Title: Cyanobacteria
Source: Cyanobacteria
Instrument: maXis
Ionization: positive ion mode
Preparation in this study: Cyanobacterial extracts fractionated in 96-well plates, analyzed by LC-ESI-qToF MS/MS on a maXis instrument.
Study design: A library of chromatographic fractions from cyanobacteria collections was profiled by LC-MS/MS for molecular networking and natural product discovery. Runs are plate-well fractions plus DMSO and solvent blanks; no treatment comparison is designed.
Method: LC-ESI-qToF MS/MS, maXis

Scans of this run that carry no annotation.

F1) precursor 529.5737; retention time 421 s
261.1077 13
277.1533 12
388.2430 100
389.2461 28
396.1469 12
442.2898 15
450.2357 18
487.2141 12
491.9734 12
496.2949 13

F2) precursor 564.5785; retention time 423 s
261.1425 41
277.1720 37
279.1571 53
321.1659 51
377.1888 32
391.2062 45
392.2075 30
405.2259 65
437.2554 32
561.3887 100

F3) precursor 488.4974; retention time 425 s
109.0981 18
147.1142 11
217.1564 27
313.2135 16
314.2190 18
387.2715 19
388.2844 12
428.2775 100
429.2784 52
446.2822 12

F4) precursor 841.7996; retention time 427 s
226.9485 47
425.2099 76
426.2150 49
439.2386 42
476.2292 35
515.3491 100
516.3448 56
667.3601 54
668.3705 42
839.5735 45

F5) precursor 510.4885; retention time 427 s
127.0783 60
381.3134 56
388.2422 100
444.3062 73
445.1000 56
450.2536 77
477.3327 66
507.3314 74
508.3405 65
508.5391 72

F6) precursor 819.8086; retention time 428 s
111.0432 31
116.0772 16
141.0857 16
143.0690 100
175.0927 58
207.1363 15
229.1422 20
471.2935 90
472.3005 39
646.3818 17

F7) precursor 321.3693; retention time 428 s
117.0655 51
135.0493 59
218.0626 64
266.1048 64
267.1022 75
282.0402 68
284.0756 52
302.0384 58
305.2352 51
319.2254 100

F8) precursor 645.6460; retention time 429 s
210.1464 32
248.1224 97
267.1174 50
362.1920 100
363.1957 19
408.2328 73
409.2356 21
475.2807 20
476.2758 24
602.3785 23

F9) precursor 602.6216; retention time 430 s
248.1225 44
249.1273 19
320.1505 18
324.1714 18
362.1916 100
363.1975 32
376.2115 29
475.2761 45
476.2810 17
489.2890 19

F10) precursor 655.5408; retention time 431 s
491.2062 17
494.1906 17
577.2431 100
578.2459 23
595.2356 15
605.2371 20
609.2658 24
637.2719 20
638.2673 25
653.2889 30

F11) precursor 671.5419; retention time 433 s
440.2216 68
469.1848 63
521.2133 74
522.2198 58
567.2630 85
568.2610 58
584.2606 100
593.2469 66
653.2712 92
654.2568 56

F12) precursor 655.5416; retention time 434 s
491.2038 13
517.1857 9
521.2133 11
549.2036 9
567.2597 11
577.2428 100
578.2441 33
579.2467 12
605.2362 20
637.2635 14
